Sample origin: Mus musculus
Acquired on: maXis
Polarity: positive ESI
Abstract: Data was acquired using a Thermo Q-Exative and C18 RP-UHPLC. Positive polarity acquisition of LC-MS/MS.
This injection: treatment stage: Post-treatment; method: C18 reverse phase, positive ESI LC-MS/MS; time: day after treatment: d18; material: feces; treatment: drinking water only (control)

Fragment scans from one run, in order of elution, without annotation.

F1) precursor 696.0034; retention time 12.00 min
[245.161,11]  [253.170,12]  [326.231,10]  [374.248,10]  [431.292,10]  [432.788,10]  [436.734,11]  [438.305,10]  [460.830,10]  [469.309,15]  [482.887,10]  [496.345,9]  [525.379,10]  [560.393,10]  [570.397,14]  [612.463,11]  [628.945,12]  [640.451,15]  [656.477,11]  [659.987,11]  [681.498,10]  [681.757,19]  [692.487,11]  [692.500,10]  [692.521,10]  [693.272,14]  [693.523,12]  [696.002,100]

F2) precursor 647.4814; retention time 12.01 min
[117.096,58]  [238.165,82]  [316.207,94]  [327.246,60]  [343.230,53]  [345.717,53]  [353.246,65]  [373.262,85]  [373.292,72]  [377.234,82]  [380.272,84]  [409.287,100]  [431.303,60]  [450.982,54]  [467.335,54]  [489.370,53]  [507.335,87]  [511.378,55]  [526.380,95]  [548.389,58]  [584.430,60]  [585.106,60]  [607.014,66]  [607.445,72]  [612.070,60]  [641.465,60]  [644.921,57]  [645.724,63]

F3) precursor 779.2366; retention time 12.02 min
[117.095,2]  [161.124,3]  [179.123,2]  [306.209,2]  [344.227,2]  [351.232,3]  [365.256,2]  [373.250,2]  [373.331,2]  [380.255,3]  [415.280,3]  [431.298,3]  [438.311,5]  [460.830,2]  [467.262,2]  [467.834,2]  [487.353,2]  [489.345,4]  [496.356,2]  [505.361,3]  [547.384,2]  [583.418,2]  [583.908,2]  [612.936,2]  [679.481,2]  [737.566,2]  [758.010,2]  [779.238,100]

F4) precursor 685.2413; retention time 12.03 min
[101.102,9]  [132.995,6]  [194.130,7]  [319.185,7]  [322.729,7]  [373.746,7]  [381.748,7]  [403.263,7]  [410.283,11]  [417.235,7]  [425.277,7]  [462.316,7]  [469.986,7]  [493.345,7]  [496.363,8]  [558.979,8]  [648.479,8]  [648.711,8]  [648.731,7]  [648.973,12]  [656.064,7]  [656.258,7]  [670.456,7]  [670.492,8]  [674.338,7]  [681.757,8]  [682.470,7]  [685.239,100]

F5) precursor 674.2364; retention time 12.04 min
[210.898,24]  [245.166,11]  [303.205,13]  [333.220,10]  [373.250,11]  [409.281,10]  [438.822,10]  [444.273,10]  [449.978,10]  [475.836,16]  [475.940,10]  [477.324,10]  [494.007,10]  [497.899,14]  [569.390,10]  [623.423,13]  [635.443,10]  [637.785,10]  [637.946,10]  [659.460,16]  [659.741,10]  [660.218,9]  [663.847,10]  [668.054,11]  [670.971,18]  [671.233,12]  [671.481,17]  [674.232,100]

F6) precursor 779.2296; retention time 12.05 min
[175.138,2]  [186.139,2]  [244.176,2]  [322.213,2]  [344.225,2]  [373.247,2]  [375.251,2]  [389.262,2]  [402.273,4]  [409.279,3]  [429.295,2]  [431.293,2]  [438.311,2]  [447.308,2]  [460.310,3]  [460.822,2]  [467.321,2]  [505.349,2]  [518.362,3]  [518.862,2]  [547.379,3]  [554.387,3]  [563.398,2]  [607.421,2]  [679.484,2]  [737.529,3]  [764.238,2]  [779.227,100]

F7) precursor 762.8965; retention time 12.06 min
[117.094,73]  [186.131,53]  [313.203,48]  [313.710,56]  [331.219,52]  [351.238,98]  [380.769,52]  [389.262,58]  [409.286,67]  [438.302,100]  [438.801,92]  [447.306,54]  [467.321,70]  [467.824,56]  [496.347,56]  [505.352,80]  [524.853,51]  [525.871,67]  [582.409,61]  [583.406,55]  [612.453,66]  [641.461,48]  [680.493,62]  [737.530,66]  [744.009,51]  [759.878,50]  [760.551,83]  [760.857,51]

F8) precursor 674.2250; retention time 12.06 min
[108.092,10]  [163.005,11]  [302.234,10]  [338.225,18]  [351.236,10]  [383.159,10]  [387.251,10]  [394.267,10]  [424.790,11]  [425.289,10]  [438.325,10]  [439.813,9]  [441.975,10]  [490.331,16]  [504.337,10]  [512.847,10]  [533.866,12]  [548.387,14]  [555.388,11]  [555.875,10]  [598.928,13]  [634.434,10]  [666.424,10]  [670.710,10]  [670.972,19]  [671.108,10]  [671.472,10]  [674.226,100]

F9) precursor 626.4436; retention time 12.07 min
[90.982,28]  [112.026,22]  [172.114,26]  [269.048,22]  [283.042,33]  [313.208,25]  [351.728,25]  [352.828,25]  [353.318,35]  [388.250,22]  [401.245,22]  [401.942,24]  [417.279,22]  [424.977,23]  [460.356,22]  [505.377,22]  [512.347,23]  [532.379,22]  [532.852,26]  [555.374,27]  [583.407,28]  [603.427,25]  [623.056,31]  [623.398,42]  [623.481,41]  [624.404,100]  [624.544,22]  [626.435,35]

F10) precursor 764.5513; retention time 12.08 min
[117.095,3]  [186.130,2]  [302.226,1]  [371.260,2]  [380.258,2]  [389.261,2]  [409.278,2]  [409.785,2]  [438.305,2]  [447.307,3]  [466.309,2]  [467.324,3]  [467.824,2]  [496.342,2]  [496.844,1]  [506.357,1]  [525.367,2]  [525.870,2]  [554.394,2]  [554.890,2]  [563.394,2]  [583.411,2]  [612.424,2]  [621.435,2]  [737.531,2]  [744.865,2]  [745.862,2]  [764.551,100]

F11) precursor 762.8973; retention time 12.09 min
[157.105,36]  [175.138,79]  [255.065,40]  [313.214,40]  [351.745,37]  [371.247,58]  [380.256,44]  [409.282,50]  [410.794,42]  [438.301,74]  [438.798,88]  [447.307,84]  [467.324,100]  [467.821,67]  [468.331,52]  [496.339,42]  [496.849,59]  [505.350,43]  [525.366,39]  [525.877,44]  [553.380,54]  [554.389,48]  [612.928,47]  [679.485,61]  [732.511,43]  [737.524,73]  [759.544,42]  [759.885,49]

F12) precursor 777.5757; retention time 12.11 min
[235.169,37]  [402.788,43]  [410.274,49]  [431.294,100]  [438.303,80]  [438.818,42]  [447.306,53]  [467.322,63]  [467.817,64]  [489.329,50]  [489.852,44]  [496.345,51]  [547.387,49]  [554.888,41]  [563.395,47]  [576.398,41]  [583.906,70]  [634.949,39]  [641.463,44]  [661.230,39]  [662.483,49]  [665.473,55]  [695.987,37]  [724.799,39]  [732.503,38]  [737.533,52]  [741.664,37]  [757.092,38]

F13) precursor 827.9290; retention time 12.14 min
[163.014,8]  [244.170,8]  [391.256,8]  [438.779,9]  [446.805,14]  [467.327,11]  [475.322,10]  [504.349,10]  [511.343,8]  [525.359,9]  [540.925,11]  [547.387,9]  [550.375,10]  [562.394,10]  [720.016,8]  [756.222,8]  [761.293,9]  [778.503,8]  [778.741,11]  [778.899,10]  [779.217,52]  [779.502,8]  [779.558,25]  [779.893,16]  [791.805,8]  [806.224,12]  [822.421,10]  [827.924,100]

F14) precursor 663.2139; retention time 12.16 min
[145.095,13]  [158.969,11]  [186.930,10]  [189.067,13]  [207.003,11]  [294.949,10]  [417.272,24]  [426.123,10]  [430.958,14]  [435.220,12]  [461.298,12]  [468.816,12]  [490.323,13]  [526.863,12]  [540.355,11]  [554.405,13]  [562.882,11]  [574.411,12]  [581.062,12]  [598.403,11]  [647.445,10]  [649.982,10]  [659.694,10]  [659.965,22]  [660.209,21]  [660.991,13]  [661.462,11]  [663.214,100]

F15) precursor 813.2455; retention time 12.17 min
[146.979,5]  [159.128,6]  [233.178,6]  [234.184,5]  [424.783,6]  [426.792,5]  [483.338,12]  [511.363,5]  [525.344,11]  [564.391,6]  [648.002,5]  [677.800,6]  [684.477,6]  [694.474,7]  [762.020,6]  [764.118,6]  [764.217,18]  [764.466,7]  [764.546,40]  [764.878,46]  [765.212,21]  [765.553,14]  [765.899,15]  [766.214,12]  [780.532,6]  [810.506,6]  [810.919,5]  [813.247,100]

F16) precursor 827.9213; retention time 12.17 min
[134.091,13]  [158.968,14]  [233.127,12]  [283.104,12]  [311.007,12]  [333.055,12]  [342.238,18]  [361.017,13]  [424.307,12]  [453.316,12]  [475.320,14]  [484.317,13]  [511.345,12]  [591.440,16]  [620.913,14]  [678.468,13]  [709.517,14]  [736.516,15]  [737.545,15]  [778.893,13]  [779.220,14]  [779.562,23]  [779.884,26]  [780.223,34]  [810.545,16]  [822.121,13]  [823.901,13]  [827.923,100]

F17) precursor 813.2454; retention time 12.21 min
[179.121,9]  [186.131,7]  [207.026,6]  [247.842,7]  [361.244,6]  [380.247,5]  [409.272,9]  [424.276,6]  [438.297,9]  [460.311,6]  [467.825,8]  [482.821,6]  [560.888,6]  [583.407,6]  [627.428,8]  [683.525,6]  [691.981,6]  [710.742,7]  [764.211,21]  [764.320,6]  [764.545,62]  [764.884,29]  [765.209,23]  [765.547,16]  [793.569,6]  [795.665,6]  [811.608,10]  [813.245,100]

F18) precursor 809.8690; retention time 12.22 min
[117.100,8]  [177.018,9]  [186.126,8]  [286.869,9]  [288.193,7]  [389.270,7]  [409.262,7]  [433.288,10]  [482.319,8]  [525.364,7]  [576.396,7]  [583.926,14]  [598.919,7]  [634.429,8]  [651.454,7]  [685.464,7]  [759.489,7]  [763.850,8]  [764.208,78]  [764.392,7]  [764.550,100]  [764.881,57]  [765.064,8]  [765.212,38]  [765.555,17]  [765.856,9]  [791.309,7]  [794.707,8]

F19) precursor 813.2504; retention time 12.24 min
[99.082,7]  [108.088,7]  [219.150,6]  [257.844,6]  [331.254,6]  [438.807,6]  [460.321,11]  [467.822,7]  [482.334,8]  [497.354,7]  [511.352,6]  [512.352,7]  [627.467,8]  [656.955,7]  [659.204,7]  [679.477,9]  [744.783,6]  [758.496,6]  [759.975,6]  [764.211,20]  [764.548,45]  [764.884,36]  [765.206,29]  [765.545,16]  [765.882,10]  [780.771,7]  [807.883,7]  [813.246,100]

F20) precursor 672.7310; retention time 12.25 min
[133.089,100]  [151.089,53]  [230.983,59]  [301.217,46]  [305.166,51]  [313.203,43]  [338.724,45]  [345.715,43]  [367.231,45]  [387.926,45]  [392.915,48]  [394.253,49]  [407.258,47]  [409.779,77]  [417.274,44]  [424.288,66]  [460.813,49]  [474.320,43]  [496.354,74]  [496.839,54]  [513.339,45]  [541.351,52]  [570.891,44]  [575.704,45]  [582.900,66]  [621.439,45]  [649.056,51]  [652.702,45]

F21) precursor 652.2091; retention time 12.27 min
[158.968,18]  [160.977,16]  [164.913,17]  [220.166,16]  [237.169,21]  [266.922,16]  [277.986,17]  [287.173,17]  [315.195,18]  [328.197,16]  [343.221,17]  [359.226,17]  [386.273,21]  [388.261,17]  [400.304,16]  [402.279,17]  [409.271,17]  [432.306,16]  [453.322,24]  [524.854,16]  [525.860,19]  [540.374,18]  [554.402,27]  [554.880,17]  [565.948,24]  [584.904,16]  [648.705,16]  [652.210,100]

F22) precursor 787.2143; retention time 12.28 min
[115.080,10]  [313.710,12]  [364.395,15]  [373.257,11]  [402.774,12]  [458.317,11]  [558.022,10]  [663.469,12]  [678.231,11]  [717.483,12]  [759.286,14]  [764.209,76]  [764.548,100]  [764.691,12]  [764.877,51]  [764.969,14]  [765.131,11]  [765.216,22]  [765.312,10]  [765.545,15]  [765.900,23]  [774.812,11]  [783.557,27]  [783.628,11]  [783.900,40]  [784.224,48]  [784.570,24]  [784.904,13]

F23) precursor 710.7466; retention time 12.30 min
[175.138,10]  [352.721,11]  [373.236,27]  [402.761,12]  [407.266,10]  [429.305,11]  [445.969,12]  [467.305,11]  [470.314,13]  [496.833,10]  [503.687,11]  [518.357,10]  [519.356,11]  [570.776,12]  [570.881,10]  [598.413,17]  [625.285,11]  [650.443,15]  [674.469,11]  [675.225,14]  [677.960,13]  [686.715,11]  [692.479,12]  [696.488,10]  [696.738,11]  [698.892,11]  [707.268,20]  [710.743,100]

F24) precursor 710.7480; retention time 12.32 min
[81.080,8]  [143.112,8]  [145.083,8]  [172.113,8]  [196.035,7]  [352.225,7]  [386.245,8]  [391.241,13]  [409.278,8]  [415.293,8]  [426.279,8]  [431.291,9]  [441.296,12]  [446.296,7]  [480.009,8]  [482.326,8]  [489.322,8]  [508.343,7]  [576.911,8]  [577.154,8]  [634.942,8]  [651.965,8]  [696.435,8]  [696.508,8]  [707.268,8]  [707.569,10]  [708.051,8]  [710.743,100]

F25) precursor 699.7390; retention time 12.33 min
[90.980,10]  [115.080,10]  [187.123,14]  [220.142,9]  [260.074,9]  [289.180,11]  [351.215,8]  [352.229,9]  [390.268,8]  [405.267,9]  [446.301,9]  [450.299,9]  [479.321,9]  [527.338,9]  [591.411,8]  [598.430,9]  [606.915,12]  [607.449,9]  [657.434,9]  [662.964,9]  [684.995,9]  [686.211,9]  [693.987,9]  [696.246,8]  [696.495,17]  [696.736,10]  [696.986,9]  [699.737,100]

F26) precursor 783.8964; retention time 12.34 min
[111.015,6]  [117.096,8]  [158.969,8]  [178.121,7]  [208.890,7]  [379.241,6]  [380.755,7]  [409.277,7]  [409.795,6]  [438.305,9]  [467.317,10]  [467.818,7]  [496.346,9]  [612.426,8]  [621.438,7]  [690.489,6]  [699.487,6]  [737.532,9]  [763.971,6]  [764.207,23]  [764.540,22]  [764.872,28]  [765.175,7]  [765.538,6]  [781.039,7]  [781.188,7]  [782.122,6]  [783.893,100]

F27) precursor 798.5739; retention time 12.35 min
[99.084,5]  [108.009,5]  [179.123,4]  [226.949,4]  [323.056,8]  [335.229,4]  [351.223,4]  [352.232,4]  [364.247,4]  [375.045,4]  [431.305,5]  [438.311,4]  [439.299,5]  [489.838,6]  [496.343,4]  [518.355,7]  [525.362,5]  [545.795,4]  [605.902,4]  [699.492,5]  [723.504,5]  [724.931,4]  [732.772,4]  [741.208,4]  [744.893,4]  [769.304,4]  [781.564,4]  [798.574,100]

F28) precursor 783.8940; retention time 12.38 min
[115.077,4]  [117.093,5]  [151.085,4]  [215.148,6]  [380.749,4]  [390.272,4]  [409.284,6]  [438.305,8]  [505.349,6]  [525.386,5]  [525.866,4]  [554.393,5]  [554.881,5]  [574.917,6]  [661.457,5]  [680.482,5]  [711.245,5]  [716.237,4]  [737.508,5]  [743.780,4]  [764.210,11]  [764.547,15]  [764.884,11]  [765.208,8]  [766.026,4]  [769.298,4]  [778.274,4]  [783.895,100]

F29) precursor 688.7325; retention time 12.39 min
[117.095,23]  [157.109,23]  [158.971,23]  [335.221,24]  [359.253,25]  [387.254,21]  [401.283,25]  [432.285,21]  [468.316,22]  [489.337,29]  [492.679,24]  [540.881,25]  [590.929,25]  [614.915,21]  [635.448,21]  [652.202,31]  [653.134,27]  [674.213,43]  [674.479,22]  [674.730,28]  [675.215,24]  [678.484,26]  [682.140,24]  [682.389,22]  [685.494,34]  [685.968,37]  [686.813,26]  [688.733,100]

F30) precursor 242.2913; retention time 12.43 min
[100.115,40]  [101.115,7]  [128.150,8]  [130.164,13]  [141.171,8]  [142.070,11]  [142.164,100]  [152.066,8]  [155.094,9]  [157.992,8]  [160.093,6]  [184.210,19]  [185.218,10]  [186.102,10]  [186.228,28]  [187.234,7]  [202.888,11]  [230.886,11]  [240.102,10]  [240.237,10]  [240.271,11]  [242.290,63]

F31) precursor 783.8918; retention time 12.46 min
[117.094,4]  [331.217,2]  [343.225,3]  [351.227,3]  [409.275,3]  [409.771,4]  [438.297,4]  [438.803,3]  [467.320,2]  [496.338,6]  [496.841,3]  [525.368,4]  [554.386,2]  [554.898,3]  [612.429,2]  [612.938,2]  [621.431,2]  [641.460,2]  [641.951,2]  [642.450,2]  [665.125,2]  [679.489,2]  [747.794,3]  [764.202,3]  [764.540,3]  [764.880,4]  [777.560,2]  [783.892,100]

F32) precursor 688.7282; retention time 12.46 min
[99.084,10]  [316.160,8]  [357.245,9]  [358.908,8]  [388.286,8]  [397.954,8]  [402.768,8]  [453.802,8]  [455.305,9]  [485.016,10]  [489.808,8]  [490.821,8]  [521.336,8]  [524.338,8]  [526.352,8]  [570.466,8]  [583.392,8]  [620.446,13]  [652.694,8]  [674.220,8]  [682.478,9]  [685.234,14]  [685.734,15]  [686.472,8]  [686.724,9]  [688.725,100]

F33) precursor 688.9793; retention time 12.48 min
[85.025,7]  [122.062,9]  [185.115,9]  [187.117,8]  [267.844,7]  [275.178,7]  [315.203,9]  [335.194,7]  [352.233,7]  [403.242,8]  [409.272,9]  [446.299,14]  [463.663,8]  [475.310,7]  [533.367,9]  [540.362,9]  [606.395,8]  [635.931,12]  [639.124,7]  [655.990,8]  [657.436,7]  [670.962,9]  [671.441,7]  [685.733,9]  [686.825,7]  [686.958,8]  [687.169,8]  [688.982,100]

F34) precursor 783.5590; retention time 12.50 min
[117.096,3]  [157.126,3]  [352.236,2]  [389.269,3]  [409.272,5]  [409.783,4]  [409.866,2]  [429.294,3]  [438.295,4]  [438.803,5]  [447.307,6]  [467.319,5]  [496.341,6]  [496.847,3]  [525.357,4]  [525.874,3]  [554.398,3]  [612.424,3]  [612.929,4]  [621.443,3]  [661.463,3]  [670.473,3]  [679.467,3]  [689.228,2]  [730.850,2]  [738.526,2]  [779.559,2]  [783.559,100]

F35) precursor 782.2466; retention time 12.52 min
[117.094,63]  [157.104,73]  [157.127,87]  [186.130,58]  [380.259,55]  [380.751,57]  [389.258,73]  [409.276,90]  [409.775,72]  [438.298,58]  [438.810,73]  [447.305,76]  [467.322,48]  [496.343,100]  [496.843,72]  [497.352,61]  [505.355,58]  [525.368,77]  [582.894,52]  [583.405,70]  [583.912,57]  [619.408,51]  [621.428,78]  [670.466,54]  [679.486,64]  [737.530,51]  [778.537,55]  [779.102,55]

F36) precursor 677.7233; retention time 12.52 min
[86.098,16]  [167.072,17]  [267.110,18]  [291.015,16]  [291.867,16]  [301.226,20]  [342.230,16]  [345.715,17]  [392.269,21]  [408.265,28]  [427.239,16]  [431.288,17]  [446.296,18]  [480.845,17]  [489.335,19]  [495.838,18]  [583.907,17]  [591.909,19]  [597.411,19]  [633.139,17]  [645.024,16]  [652.458,19]  [663.303,17]  [668.140,19]  [673.970,17]  [674.210,19]  [675.475,16]  [677.722,100]

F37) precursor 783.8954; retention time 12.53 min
[117.094,3]  [175.137,2]  [206.149,2]  [244.170,2]  [273.190,2]  [313.200,2]  [322.209,2]  [371.252,2]  [371.753,2]  [380.255,3]  [409.279,4]  [409.780,3]  [437.285,2]  [438.302,3]  [447.307,3]  [467.819,2]  [497.349,2]  [497.846,3]  [525.364,2]  [525.861,2]  [553.381,2]  [554.392,2]  [583.908,2]  [612.417,2]  [621.431,2]  [679.476,3]  [779.878,2]  [783.897,100]

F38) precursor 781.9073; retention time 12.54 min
[186.126,46]  [267.184,35]  [327.242,34]  [371.249,48]  [380.762,65]  [409.277,79]  [409.776,42]  [438.302,54]  [438.797,39]  [447.303,100]  [467.321,93]  [467.824,67]  [496.344,86]  [496.839,71]  [516.362,38]  [525.364,39]  [525.859,39]  [525.901,40]  [545.382,34]  [554.386,38]  [563.398,38]  [583.409,47]  [612.427,35]  [641.454,43]  [679.481,62]  [747.769,40]  [779.368,36]  [779.554,43]

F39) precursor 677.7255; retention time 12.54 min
[89.067,11]  [295.208,10]  [327.237,11]  [371.249,10]  [373.242,13]  [380.251,9]  [410.296,9]  [410.945,9]  [416.935,11]  [435.261,9]  [463.292,10]  [468.312,10]  [497.837,9]  [503.348,9]  [506.331,10]  [531.360,9]  [549.361,11]  [555.368,9]  [583.888,9]  [597.018,9]  [614.569,9]  [632.589,9]  [642.457,10]  [650.448,10]  [663.473,9]  [674.237,9]  [674.731,10]  [677.724,100]

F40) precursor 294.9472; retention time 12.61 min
[58.073,9]  [90.980,15]  [99.989,7]  [115.967,77]  [116.974,20]  [117.963,100]  [118.969,8]  [119.955,8]  [121.955,7]  [123.046,7]  [126.976,8]  [133.980,17]  [135.974,8]  [146.846,8]  [147.976,11]  [157.194,6]  [158.969,50]  [161.025,8]  [172.092,7]  [186.010,7]  [211.954,6]  [213.945,8]  [216.094,7]  [229.960,13]  [238.126,6]  [247.906,7]  [247.978,7]  [293.190,7]

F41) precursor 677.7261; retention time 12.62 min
[151.090,6]  [157.109,6]  [195.151,6]  [317.209,6]  [337.222,10]  [367.167,7]  [373.243,13]  [379.241,7]  [405.251,8]  [409.271,9]  [427.164,8]  [431.298,6]  [458.300,6]  [467.323,11]  [469.977,10]  [476.310,6]  [480.667,6]  [490.334,6]  [504.355,6]  [518.356,10]  [519.343,8]  [525.862,6]  [548.361,6]  [554.393,10]  [554.888,6]  [606.410,7]  [644.506,7]  [677.727,100]

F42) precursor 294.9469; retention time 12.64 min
[114.959,8]  [115.967,100]  [117.963,34]  [119.958,23]  [120.960,7]  [121.115,8]  [130.958,7]  [131.006,9]  [135.977,12]  [137.096,9]  [137.968,9]  [143.989,11]  [145.971,8]  [158.968,39]  [167.172,9]  [168.181,6]  [178.071,7]  [185.059,7]  [186.221,8]  [187.041,10]  [194.105,7]  [214.949,8]  [229.966,15]  [247.120,6]  [249.969,13]  [251.105,7]  [254.292,7]  [293.268,9]

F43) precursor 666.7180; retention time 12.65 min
[158.970,17]  [221.004,12]  [255.067,13]  [261.139,13]  [302.214,13]  [346.299,14]  [352.222,11]  [373.236,11]  [380.257,19]  [388.750,11]  [417.780,11]  [426.283,14]  [438.288,15]  [447.306,12]  [493.341,15]  [511.350,15]  [521.683,12]  [525.358,12]  [533.386,11]  [538.360,12]  [555.370,14]  [575.899,12]  [626.459,11]  [627.963,12]  [630.192,12]  [641.460,12]  [663.977,14]  [666.715,100]

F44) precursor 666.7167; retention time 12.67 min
[163.001,13]  [313.205,11]  [322.205,12]  [352.721,10]  [380.753,10]  [410.260,14]  [411.057,11]  [420.718,11]  [432.792,11]  [449.969,13]  [467.829,10]  [487.340,10]  [490.311,11]  [493.989,11]  [504.847,11]  [511.929,14]  [512.352,12]  [554.386,11]  [602.343,11]  [613.706,10]  [623.401,18]  [652.447,10]  [663.539,12]  [664.465,13]  [665.101,12]  [666.716,100]

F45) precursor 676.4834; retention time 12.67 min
[134.091,45]  [151.087,79]  [157.121,52]  [209.139,47]  [215.153,47]  [327.239,56]  [341.216,64]  [373.240,52]  [374.235,67]  [427.159,100]  [446.302,53]  [451.299,46]  [467.318,76]  [473.991,48]  [489.308,47]  [490.875,48]  [498.666,59]  [519.355,49]  [612.829,50]  [613.412,58]  [655.247,60]  [664.946,48]  [674.588,56]

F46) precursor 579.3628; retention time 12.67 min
[119.087,9]  [140.051,9]  [169.105,10]  [171.922,10]  [175.041,10]  [177.116,9]  [179.109,11]  [199.066,11]  [214.087,13]  [233.078,9]  [255.055,11]  [288.210,9]  [295.352,10]  [301.050,10]  [315.200,10]  [327.236,20]  [333.896,12]  [335.056,9]  [343.253,9]  [373.240,10]  [378.311,14]  [378.911,11]  [443.155,10]  [445.296,10]  [537.299,10]  [576.319,9]  [577.344,9]  [579.363,100]

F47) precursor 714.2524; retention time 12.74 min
[90.981,17]  [163.001,17]  [206.143,15]  [350.058,14]  [373.235,20]  [373.710,16]  [374.252,24]  [379.253,18]  [402.291,15]  [417.119,14]  [432.802,14]  [434.955,15]  [439.794,15]  [496.343,14]  [548.370,24]  [576.892,16]  [635.428,15]  [677.666,15]  [677.716,20]  [678.003,17]  [678.433,14]  [696.498,15]  [699.497,16]  [709.963,14]  [710.742,24]  [711.456,35]  [712.450,18]  [714.249,100]

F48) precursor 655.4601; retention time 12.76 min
[115.075,29]  [142.084,33]  [146.028,27]  [155.064,33]  [169.051,30]  [216.977,29]  [223.107,27]  [233.181,37]  [235.064,25]  [277.982,29]  [323.020,29]  [351.733,25]  [403.040,25]  [438.319,25]  [454.307,37]  [455.359,30]  [474.324,32]  [482.333,29]  [486.182,27]  [487.832,26]  [491.245,29]  [533.358,30]  [589.401,25]  [595.401,37]  [597.416,30]  [628.460,25]  [653.390,34]  [655.459,100]

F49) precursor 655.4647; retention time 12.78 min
[117.096,71]  [146.921,70]  [165.105,70]  [237.118,61]  [259.178,77]  [315.194,58]  [349.147,60]  [364.764,60]  [409.281,63]  [418.289,65]  [430.295,78]  [431.976,60]  [446.806,66]  [447.296,74]  [449.103,58]  [487.081,68]  [515.076,72]  [519.330,61]  [525.379,94]  [562.389,75]  [583.910,100]  [591.904,70]  [620.425,66]  [627.938,73]  [636.342,95]  [641.462,59]  [649.934,72]  [652.359,70]

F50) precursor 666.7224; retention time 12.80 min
[90.980,5]  [117.094,9]  [158.966,5]  [226.957,5]  [288.192,5]  [295.164,5]  [389.257,8]  [402.268,7]  [405.296,6]  [439.306,7]  [463.012,5]  [467.322,14]  [475.843,5]  [496.350,5]  [509.852,6]  [525.858,5]  [526.396,6]  [555.387,5]  [618.299,5]  [662.805,6]  [663.210,5]  [663.509,5]  [666.723,100]

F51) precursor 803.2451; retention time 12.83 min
[221.008,7]  [233.185,7]  [244.180,11]  [343.237,9]  [458.323,11]  [496.341,12]  [525.874,9]  [554.379,18]  [555.378,7]  [564.872,6]  [574.400,7]  [582.408,8]  [583.910,10]  [590.385,9]  [641.448,7]  [656.464,10]  [679.481,13]  [699.537,7]  [736.007,9]  [748.540,7]  [758.031,7]  [761.530,7]  [762.523,10]  [783.569,7]  [783.897,12]  [785.258,8]  [799.897,8]  [803.248,100]
